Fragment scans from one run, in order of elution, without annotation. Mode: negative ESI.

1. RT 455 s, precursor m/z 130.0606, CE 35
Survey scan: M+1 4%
88.0388;100 / 113.0340;3 / 114.0181;5

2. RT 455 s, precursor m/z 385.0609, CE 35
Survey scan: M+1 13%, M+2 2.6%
57.0331;22 / 59.0123;5 / 71.0123;9 / 75.0072;7 / 83.0123;5 / 85.0279;14 / 87.0072;100 / 89.0229;5 / 101.0228;13 / 111.0072;14 / 115.0022;12 / 129.0177;64 / 147.0284;48 / 165.0389;5 / 175.0233;19 / 191.0182;29

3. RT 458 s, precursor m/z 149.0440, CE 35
71.0123;3 / 104.0612;100 / 105.0645;78 / 131.0438;73 / 131.0639;5 / 132.0472;22

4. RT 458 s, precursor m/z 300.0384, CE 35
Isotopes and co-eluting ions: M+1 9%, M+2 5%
71.0124;4 / 79.9557;4 / 115.0022;17 / 124.0058;100 / 175.0233;25

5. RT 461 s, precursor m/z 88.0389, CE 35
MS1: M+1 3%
59.0124;2 / 88.0389;100

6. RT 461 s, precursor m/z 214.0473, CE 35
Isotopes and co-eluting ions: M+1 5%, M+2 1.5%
78.9575;64 / 140.0102;100 / 152.9944;24 / 214.0474;39

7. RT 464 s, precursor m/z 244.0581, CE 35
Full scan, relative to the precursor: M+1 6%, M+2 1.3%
60.9916;62 / 78.9575;100 / 95.9602;28 / 96.9680;73 / 122.9837;26 / 138.9787;4 / 152.0104;20

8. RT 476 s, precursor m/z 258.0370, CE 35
50.9051;8 / 73.0089;8 / 74.0231;14 / 78.9574;14 / 102.0545;38 / 128.0335;35 / 134.0804;9 / 146.0442;100

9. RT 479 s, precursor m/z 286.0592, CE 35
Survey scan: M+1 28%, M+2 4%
79.9557;7 / 80.9636;9 / 124.0058;6 / 136.0058;4 / 166.0165;100

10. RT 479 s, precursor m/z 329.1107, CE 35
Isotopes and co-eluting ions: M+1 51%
102.0545;31 / 128.0337;34 / 146.0443;100

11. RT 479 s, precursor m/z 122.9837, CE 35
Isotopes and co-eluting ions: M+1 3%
78.9575;100 / 79.9558;7 / 122.9837;6

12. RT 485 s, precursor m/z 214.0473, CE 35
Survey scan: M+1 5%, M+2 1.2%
78.9575;62 / 140.0102;100 / 152.9944;23 / 214.0475;40

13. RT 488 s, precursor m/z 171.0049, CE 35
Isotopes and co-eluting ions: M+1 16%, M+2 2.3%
58.0284;16 / 59.0124;12 / 71.0123;6 / 78.9575;4 / 88.0388;100 / 96.9915;4 / 112.0388;6 / 114.0181;16 / 115.0021;15 / 130.0493;26 / 156.0287;5

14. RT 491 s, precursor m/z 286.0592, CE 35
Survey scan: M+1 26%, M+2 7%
75.1047;4 / 79.9559;8 / 80.9635;15 / 88.0390;16 / 124.0058;17 / 128.9507;5 / 132.0287;92 / 166.0165;100 / 167.0197;48 / 172.0095;6

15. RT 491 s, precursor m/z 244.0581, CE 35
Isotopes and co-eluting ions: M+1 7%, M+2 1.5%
60.9916;61 / 78.9575;100 / 95.9602;31 / 96.9680;67 / 122.9837;24 / 138.9787;5 / 152.0103;20

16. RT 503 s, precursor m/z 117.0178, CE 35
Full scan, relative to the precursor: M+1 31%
60.9916;4 / 73.0280;100 / 74.0313;13 / 99.0072;9 / 117.0178;23

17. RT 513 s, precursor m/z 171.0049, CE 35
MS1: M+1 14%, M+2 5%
78.9575;100 / 96.9587;5 / 96.9680;12 / 171.0054;10

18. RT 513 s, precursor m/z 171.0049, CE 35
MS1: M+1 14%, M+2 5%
58.0284;5 / 59.0124;3 / 71.0122;4 / 78.9575;100 / 88.0389;32 / 96.9681;4 / 99.0071;4 / 111.0069;7 / 114.0182;4 / 115.0021;6 / 130.0492;10 / 154.9460;23 / 154.9585;5

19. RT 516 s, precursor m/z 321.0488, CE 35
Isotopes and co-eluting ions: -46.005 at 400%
52.9370;34 / 63.0334;32 / 78.9574;100 / 96.9677;37 / 129.8557;34 / 179.7917;33

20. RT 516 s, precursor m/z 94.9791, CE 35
76.9684;100 / 94.9790;53

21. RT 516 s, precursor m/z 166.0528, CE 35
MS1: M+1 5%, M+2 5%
68.9942;17 / 79.9558;36 / 80.9637;2 / 94.0283;2 / 122.0233;6 / 166.0528;100

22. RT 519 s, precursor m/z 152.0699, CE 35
74.0232;100 / 78.9574;77 / 79.9558;21 / 80.9637;31 / 96.9676;30 / 123.8741;21 / 134.0343;57 / 138.9648;21

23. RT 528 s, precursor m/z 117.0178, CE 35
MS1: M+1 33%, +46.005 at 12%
60.9916;6 / 73.0280;100 / 74.0234;3 / 74.0313;16 / 99.0072;9 / 117.0179;23

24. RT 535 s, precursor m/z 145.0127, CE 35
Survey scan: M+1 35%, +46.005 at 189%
56.9944;14 / 57.0331;6 / 71.0123;9 / 73.0281;16 / 83.0121;3 / 83.0487;5 / 100.9840;5 / 101.0228;100 / 101.0593;6 / 102.0262;17 / 102.0544;16 / 127.0497;5 / 128.0340;9 / 145.0128;13

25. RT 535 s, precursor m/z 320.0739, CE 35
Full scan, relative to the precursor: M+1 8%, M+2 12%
72.0157;4 / 78.9575;100 / 96.9680;56 / 110.0344;3 / 138.9783;6 / 150.9789;3 / 187.0406;10 / 204.0545;7 / 205.0512;33 / 206.0552;4 / 210.9998;4

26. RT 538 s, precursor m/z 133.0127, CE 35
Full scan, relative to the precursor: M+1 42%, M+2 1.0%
71.0123;45 / 72.0156;8 / 72.9916;10 / 89.0229;8 / 115.0021;100 / 116.0054;25 / 133.0126;39

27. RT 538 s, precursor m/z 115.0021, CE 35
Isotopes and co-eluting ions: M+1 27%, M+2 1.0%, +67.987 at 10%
68.9941;5 / 70.0558;4 / 71.0123;100 / 71.0487;3 / 72.0159;9 / 115.0022;11

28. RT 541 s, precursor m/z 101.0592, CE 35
57.0331;30 / 59.0124;100 / 59.0487;5 / 60.0076;19 / 73.0279;4

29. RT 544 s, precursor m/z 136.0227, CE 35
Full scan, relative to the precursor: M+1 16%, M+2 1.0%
73.0190;32 / 73.9949;5 / 74.0224;15 / 74.9983;5 / 91.0297;5 / 109.9406;3 / 118.0122;100 / 119.0155;9 / 136.0227;44

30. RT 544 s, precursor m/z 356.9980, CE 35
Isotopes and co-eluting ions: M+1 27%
78.9575;27 / 96.9680;100 / 138.9785;8 / 168.9892;6 / 259.0214;14

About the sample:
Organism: Mus musculus
Acquired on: Thermo Q Exactive Orbitrap
Study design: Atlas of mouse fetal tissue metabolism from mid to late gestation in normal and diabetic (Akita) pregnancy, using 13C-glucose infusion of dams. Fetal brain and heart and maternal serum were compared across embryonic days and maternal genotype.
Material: fetal brain
Health: diabetic pregnancy (hyperglycemic)
Treatment: 13C-glucose infusion of dam for 3 hours
Time: embryonic day 15
Genotype: Akita diabetic dam
Data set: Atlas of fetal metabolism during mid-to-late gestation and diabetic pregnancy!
